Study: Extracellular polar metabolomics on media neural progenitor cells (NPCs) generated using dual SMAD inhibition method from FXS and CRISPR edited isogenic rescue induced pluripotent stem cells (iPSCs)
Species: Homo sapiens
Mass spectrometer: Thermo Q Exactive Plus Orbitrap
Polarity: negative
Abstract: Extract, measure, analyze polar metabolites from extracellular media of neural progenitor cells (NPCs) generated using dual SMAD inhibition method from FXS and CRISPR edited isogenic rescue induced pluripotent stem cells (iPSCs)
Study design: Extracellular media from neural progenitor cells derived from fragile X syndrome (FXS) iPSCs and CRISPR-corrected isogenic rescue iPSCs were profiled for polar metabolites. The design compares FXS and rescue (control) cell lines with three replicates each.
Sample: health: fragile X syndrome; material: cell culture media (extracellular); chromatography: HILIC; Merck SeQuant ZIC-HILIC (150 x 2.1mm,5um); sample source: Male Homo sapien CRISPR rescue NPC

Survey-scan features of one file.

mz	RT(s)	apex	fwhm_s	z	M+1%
174.022	234	1.5e5	78	-	-
121.029	235	1.6e5	45	-	-
125.071	235	7.9e4	23	-	-
293.055	235	7.5e4	17	-	-
122.043	235	7.4e4	13	-	-
215.057	235	6.5e4	10	-	-
188.935	236	2.7e5	12	-	-
162.959	236	7.2e4	22	-	-
118.008	236	6.7e4	22	-	-
153.066	238	7.2e4	46	-	-
170.081	238	6.3e4	10	-	-
103.998	239	8.7e4	53	-	-
179.034	239	7.6e4	26	-	-
168.041	239	6.7e4	9	-	-
128.941	241	1.8e5	13	-	-
262.087	241	1.7e5	46	-	-
218.068	241	1.4e5	67	-	-
114.055	241	1.3e5	126	-	-
136.039	241	1.0e5	108	-	-
276.019	241	9.5e4	16	-	-
149.071	241	8.9e4	20	-	-
139.974	241	8.3e4	6	-	-
192.077	241	7.9e4	12	-	-
164.034	241	7.1e4	16	-	-
220.084	241	7.0e4	9	-	-
216.052	241	6.2e4	13	-	-
207.088	241	5.9e4	20	-	-
115.029	242	1.2e5	12	-	-
146.046	242	1.1e5	7	-	-
197.057	242	6.6e4	7	-	-
149.082	242	6.6e4	6	-	-
204.052	242	6.3e4	10	-	-
114.935	245	7.5e4	12	-	-
126.055	247	1.4e5	78	-	-
340.203	247	8.6e4	149	-	-
298.157	247	8.6e4	146	-	-
234.933	247	5.8e4	6	-	-
180.033	248	2.6e5	110	-	-
154.959	248	6.1e4	20	-	-
134.864	249	7.3e4	9	-	-
115.014	251	1.5e5	7	-	-
78.918	251	9.9e4	17	-	-
106.036	251	8.7e4	6	-	-
74.992	251	8.0e4	14	-	-
200.002	251	7.4e4	13	-	-
139.974	251	7.3e4	12	-	-
122.054	251	6.6e4	6	-	-
196.994	251	6.5e4	6	-	-
171.077	251	6.2e4	9	-	-
126.030	251	6.1e4	9	-	-
221.067	251	5.9e4	6	-	-
114.935	252	9.1e4	12	-	-
144.019	252	8.4e4	6	-	-
288.909	252	7.2e4	32	-	-
140.071	252	6.8e4	26	-	-
149.071	252	6.6e4	7	-	-
111.044	252	6.1e4	9	-	-
80.915	254	1.3e5	13	-	-
210.931	254	1.2e5	29	-	-
174.961	254	9.6e4	19	-	-
222.097	254	8.0e4	16	-	-
277.018	254	6.2e4	11	-	-
206.046	255	7.9e4	23	-	-
134.972	255	6.7e4	7	-	-
235.953	255	6.4e4	13	-	-
96.976	257	3.4e5	9	-	-
157.013	257	8.2e4	27	-	-
360.072	257	7.5e4	13	-	-
216.052	257	6.8e4	6	-	-
95.974	258	4.0e5	13	-	-
221.104	258	1.6e5	19	-	-
170.081	258	8.1e4	10	-	-
394.066	258	6.0e4	27	-	-
92.977	259	2.3e5	6	-	-
143.975	259	1.4e5	14	-	-
94.967	259	1.2e5	9	-	-
190.061	259	9.0e4	6	-	-
144.019	259	8.6e4	7	-	-
181.051	259	8.4e4	6	-	-
305.978	259	6.5e4	10	-	-
149.046	261	7.3e5	20	-	-
189.077	261	6.6e5	39	-	-
177.077	261	6.0e5	39	-	-
158.046	261	4.6e5	9	-	-
156.056	261	3.0e5	10	-	-
166.061	261	2.9e5	11	-	-
162.030	261	2.7e5	7	-	-
193.072	261	2.6e5	102	-	-
211.073	261	2.5e5	23	-	-
158.035	261	2.3e5	9	-	-
176.082	261	2.3e5	20	-	-
155.035	261	2.1e5	23	-	-
188.093	261	2.1e5	10	-	-
177.041	261	2.0e5	22	-	-
115.029	261	1.9e5	7	-	-
170.046	261	1.8e5	10	-	-
79.956	261	1.8e5	42	-	-
108.032	261	1.8e5	9	-	-
226.073	261	1.8e5	7	-	-
217.073	261	1.7e5	7	-	-
212.057	261	1.7e5	17	-	-
118.003	261	1.7e5	10	-	-
115.050	261	1.6e5	7	-	-
187.073	261	1.6e5	10	-	-
123.030	261	1.5e5	9	-	-
112.970	261	1.4e5	13	-	-
201.089	261	1.3e5	9	-	-
136.014	261	1.3e5	9	-	-
180.077	261	1.3e5	14	-	-
146.046	261	1.3e5	17	-	-
267.100	261	1.2e5	6	-	-
168.041	261	1.2e5	6	-	-
149.054	261	1.2e5	19	-	-
139.014	261	1.1e5	19	-	-
92.032	261	1.0e5	36	-	-
93.002	261	1.0e5	7	-	-
108.977	261	9.9e4	13	-	-
187.098	261	9.5e4	29	-	-
226.084	261	9.3e4	3	-	-
234.099	261	9.1e4	4	-	-
221.067	261	8.9e4	4	-	-
160.070	261	8.7e4	10	-	-
229.072	261	8.2e4	11	-	-
270.111	261	7.6e4	4	-	-
231.088	261	7.4e4	7	-	-
92.964	261	7.3e4	9	-	-
256.084	261	7.2e4	13	-	-
294.111	261	6.8e4	4	-	-
273.111	261	6.6e4	4	-	-
308.127	261	6.6e4	7	-	-
245.116	261	6.5e4	4	-	-
256.095	261	6.4e4	4	-	-
296.127	261	6.1e4	7	-	-
92.977	262	2.2e5	9	-	-
224.005	262	1.4e5	16	-	-
114.935	264	8.1e4	7	-	-
249.055	265	1.8e5	13	1	8
160.006	265	1.0e5	7	-	-
88.039	267	6.0e5	80	-	-
124.006	267	5.4e5	13	-	-
146.081	267	2.1e5	19	-	-
164.034	267	7.8e4	10	-	-
392.069	268	5.0e5	20	1	18
254.016	268	2.0e5	17	1	5
470.046	268	1.8e5	20	1	23
240.085	268	1.3e5	14	-	-
121.059	268	1.0e5	14	-	-
155.070	268	8.9e4	7	-	-
143.070	268	7.2e4	22	-	-
125.071	268	7.2e4	10	-	-
206.046	268	6.8e4	7	-	-
437.214	268	2.1e5	13	-	-
106.980	269	7.4e5	36	-	-
149.035	269	1.3e5	11	-	-
79.029	269	1.1e5	12	-	-
190.061	269	1.1e5	7	-	-
119.043	269	9.5e4	19	-	-
137.071	269	9.5e4	37	-	-
136.014	269	9.3e4	40	-	-
139.039	269	8.9e4	42	-	-
164.057	269	8.8e4	16	-	-
192.077	269	7.6e4	11	-	-
322.077	269	7.4e4	16	-	-
74.992	269	7.1e4	11	-	-
164.065	269	7.1e4	10	-	-
188.111	269	6.8e4	14	-	-
149.071	269	6.7e4	13	-	-
215.057	269	6.5e4	11	-	-
452.036	270	5.8e4	22	1	18
164.046	271	3.4e5	17	-	-
98.035	271	1.7e5	10	-	-
115.014	271	1.6e5	6	-	-
232.084	271	1.5e5	7	-	-
97.003	271	1.5e5	10	-	-
94.040	271	1.4e5	17	-	-
117.045	271	1.4e5	13	-	-
104.024	271	1.4e5	9	-	-
140.034	271	1.4e5	120	-	-
230.068	271	1.3e5	10	-	-
100.998	271	1.2e5	9	-	-
121.003	271	1.2e5	29	-	-
84.019	271	1.1e5	9	-	-
174.041	271	1.1e5	10	-	-
115.050	271	1.1e5	19	-	-
100.003	271	1.1e5	12	-	-
206.068	271	1.0e5	6	-	-
95.060	271	9.9e4	14	-	-
96.044	271	9.6e4	50	-	-
135.038	271	9.6e4	16	-	-
220.084	271	9.5e4	10	-	-
219.088	271	9.0e4	19	-	-
76.011	271	8.8e4	49	-	-
216.052	271	8.4e4	9	-	-
154.086	271	7.6e4	37	-	-
126.030	271	7.5e4	7	-	-
250.085	271	6.7e4	7	-	-
238.073	271	6.4e4	6	-	-
197.057	271	6.2e4	6	-	-
134.972	271	6.0e4	12	-	-
169.061	271	5.9e4	6	-	-
187.108	272	6.3e5	39	-	-
243.081	272	1.6e5	18	-	-
129.018	274	3.7e5	122	-	-
215.093	274	1.2e5	22	-	-
127.938	274	8.3e4	26	-	-
238.084	274	7.6e4	6	-	-
178.072	274	7.5e4	10	-	-
153.066	274	7.5e4	6	-	-
326.125	274	7.4e4	30	-	-
236.093	274	6.0e4	34	-	-
115.002	275	4.4e5	126	-	-
132.867	275	9.7e4	63	-	-
157.013	275	6.9e4	24	-	-
174.961	275	6.6e4	17	-	-
84.950	277	6.2e5	13	-	-
135.043	277	2.0e5	127	-	-
130.050	277	1.6e5	37	-	-
144.102	277	9.7e4	16	-	-
168.049	277	8.8e4	6	-	-
133.991	278	9.5e4	36	-	-
74.992	278	7.6e4	20	-	-
179.034	278	7.6e4	27	-	-
149.993	278	6.5e4	16	-	-
190.036	280	1.4e5	20	-	-
190.017	280	1.3e5	17	-	-
166.017	281	3.6e5	20	-	-
235.076	281	2.6e5	19	-	-
112.050	281	2.2e5	27	-	-
137.046	281	1.2e5	13	-	-
100.998	281	9.1e4	7	-	-
103.998	281	9.0e4	16	-	-
146.046	281	8.3e4	13	-	-
94.982	281	8.1e4	11	-	-
117.927	281	7.0e4	13	-	-
123.066	281	6.5e4	6	-	-
154.050	281	6.3e4	10	-	-
128.070	281	6.2e4	7	-	-
104.024	282	1.0e5	13	-	-
97.003	282	9.2e4	13	-	-
123.030	282	9.1e4	13	-	-
79.029	282	8.6e4	10	-	-
84.027	282	8.1e4	9	-	-
180.077	282	7.5e4	10	-	-
150.055	282	7.2e4	24	-	-
96.968	282	6.5e4	10	-	-
144.029	282	6.2e4	6	-	-
164.034	282	6.2e4	9	-	-
153.055	282	5.9e4	11	-	-
83.013	284	2.4e5	129	-	-
181.050	284	1.7e5	21	-	-
462.174	284	6.0e4	11	1	25
180.066	285	3.5e5	17	-	-
138.055	285	7.3e4	24	-	-
115.029	287	1.4e5	10	-	-
197.082	287	1.2e5	10	-	-
158.054	287	1.2e5	10	-	-
212.057	287	1.0e5	26	-	-
144.019	287	1.0e5	11	-	-
154.061	287	1.0e5	26	-	-
222.078	287	9.9e4	8	-	-
190.061	287	9.6e4	20	-	-
207.088	287	9.1e4	6	-	-
192.052	287	8.5e4	9	-	-
93.044	287	8.5e4	9	-	-
187.081	287	8.4e4	13	-	-
149.054	287	8.2e4	6	-	-
220.083	287	7.1e4	10	-	-
219.088	287	7.0e4	6	-	-
239.068	287	6.9e4	9	-	-
199.098	287	6.6e4	7	-	-
254.116	287	5.9e4	4	-	-
243.062	288	6.2e5	14	1	8
162.048	288	3.3e5	140	-	-
164.063	288	1.8e5	9	-	-
196.028	288	1.2e5	13	-	-
431.169	288	7.6e4	19	-	-
294.179	288	7.3e4	120	-	-
93.033	290	5.8e5	93	-	-
408.141	290	4.5e5	11	1	22
279.039	290	2.9e5	14	1	13
116.070	290	2.3e5	127	-	-
236.105	290	7.3e4	37	-	-
149.082	290	5.9e4	6	-	-
131.035	291	7.4e5	7	-	-
351.133	291	5.2e5	20	-	-
192.066	291	2.3e5	14	-	-
204.063	291	1.4e5	19	-	-
165.067	291	9.6e4	19	-	-
187.098	291	7.1e4	20	-	-
72.008	291	6.4e4	21	-	-
293.176	292	2.9e5	152	-	-
416.015	292	1.3e5	19	1	22
306.058	292	1.3e5	13	-	-
140.071	292	1.1e5	60	-	-
103.998	292	8.8e4	30	-	-
162.055	292	6.3e4	7	-	-
360.019	292	6.0e4	23	-	-
398.004	293	8.3e4	19	1	17
375.160	293	7.8e4	24	-	-
169.097	294	3.1e5	118	-	-
148.047	294	1.6e5	14	-	-
352.136	294	1.0e5	19	-	-
171.077	294	9.8e4	21	-	-
94.976	294	9.3e4	39	-	-
136.990	294	8.8e4	17	-	-
155.070	294	8.3e4	16	-	-
157.013	294	6.9e4	16	-	-
154.050	294	5.9e4	9	-	-
153.055	294	5.8e4	11	-	-
268.069	295	7.6e4	23	-	-
119.043	295	7.2e4	10	-	-
149.993	295	5.8e4	9	-	-
238.128	296	1.2e5	100	-	-
295.082	297	1.3e5	19	-	-
74.992	297	9.3e4	10	-	-
155.045	297	6.6e4	11	-	-
127.938	297	6.2e4	10	-	-
76.003	298	2.1e5	9	-	-
115.050	298	1.1e5	10	-	-
165.040	298	9.4e4	43	-	-
108.032	298	8.9e4	13	-	-
172.969	298	8.6e4	51	-	-
168.049	298	8.2e4	14	-	-
174.041	298	8.0e4	7	-	-
411.090	300	7.3e4	116	-	-
158.054	300	5.8e4	9	-	-
133.051	301	5.6e5	4	-	-
208.934	301	3.1e5	27	-	-
292.140	301	2.1e5	19	-	-
139.006	301	2.0e5	82	-	-
202.108	301	1.3e5	19	-	-
293.891	301	9.9e4	20	-	-
103.002	301	9.6e4	16	-	-
328.925	301	9.6e4	24	-	-
141.066	301	7.6e4	6	-	-
118.008	301	6.9e4	14	-	-
114.935	301	6.6e4	6	-	-
117.054	301	6.6e4	21	-	-
343.064	301	5.9e4	31	-	-
130.086	302	6.3e5	23	-	-
170.996	302	5.2e5	149	-	-
119.034	302	2.3e5	136	-	-
286.912	302	1.6e5	40	-	-
210.931	302	1.3e5	47	-	-
91.039	302	1.3e5	14	-	-
100.984	302	1.2e5	102	-	-
193.090	302	6.6e4	13	-	-
173.957	304	6.6e5	21	-	-
292.892	304	4.6e5	17	-	-
251.107	304	3.6e5	14	1	12
160.061	304	2.8e5	16	-	-
155.946	304	2.7e5	21	-	-
77.968	304	2.6e5	92	-	-
233.924	304	2.4e5	20	1	16
407.902	304	1.0e5	49	-	-
146.045	304	8.3e4	6	-	-
143.070	304	8.0e4	20	-	-
132.038	304	6.7e4	9	-	-
192.087	305	7.8e5	40	-	-
174.954	305	4.0e5	20	-	-
234.921	305	1.5e5	29	-	-
311.902	305	7.8e4	19	-	-
162.055	305	6.4e4	9	-	-
310.902	307	3.2e5	17	-	-
135.030	307	2.9e5	16	-	-
194.939	307	1.5e5	20	-	-
150.041	307	1.3e5	120	-	-
287.990	307	1.2e5	10	-	-
174.961	307	1.1e5	19	-	-
179.034	307	8.7e4	21	-	-
370.869	307	8.4e4	37	-	-
154.086	307	7.6e4	17	-	-
134.972	307	6.9e4	10	-	-
175.017	307	6.8e4	6	-	-
220.083	307	5.8e4	18	-	-
503.014	307	6.5e4	10	1	23
406.903	308	3.7e5	53	-	-
94.992	308	2.9e5	28	-	-
147.029	308	2.5e5	11	-	-
253.032	308	2.5e5	21	-	-
142.040	308	1.5e5	17	-	-
137.939	308	1.4e5	118	-	-
154.959	308	1.4e5	23	-	-
162.030	308	1.1e5	19	-	-
188.093	308	8.3e4	6	-	-
241.121	308	7.8e4	4	-	-
425.036	308	7.5e4	11	1	15
294.889	308	7.4e4	17	-	-
170.081	308	7.3e4	21	-	-
258.921	308	7.0e4	14	-	-
273.053	308	6.6e4	9	-	-
126.030	308	6.6e4	6	-	-
217.073	308	6.4e4	11	-	-
335.989	308	6.4e4	10	-	-
181.051	308	5.8e4	6	-	-
271.975	308	7.1e4	10	1	21
270.976	310	7.7e5	9	-	-
288.986	310	4.8e5	10	-	-
89.050	310	4.5e5	11	-	-
71.012	310	4.2e5	36	-	-
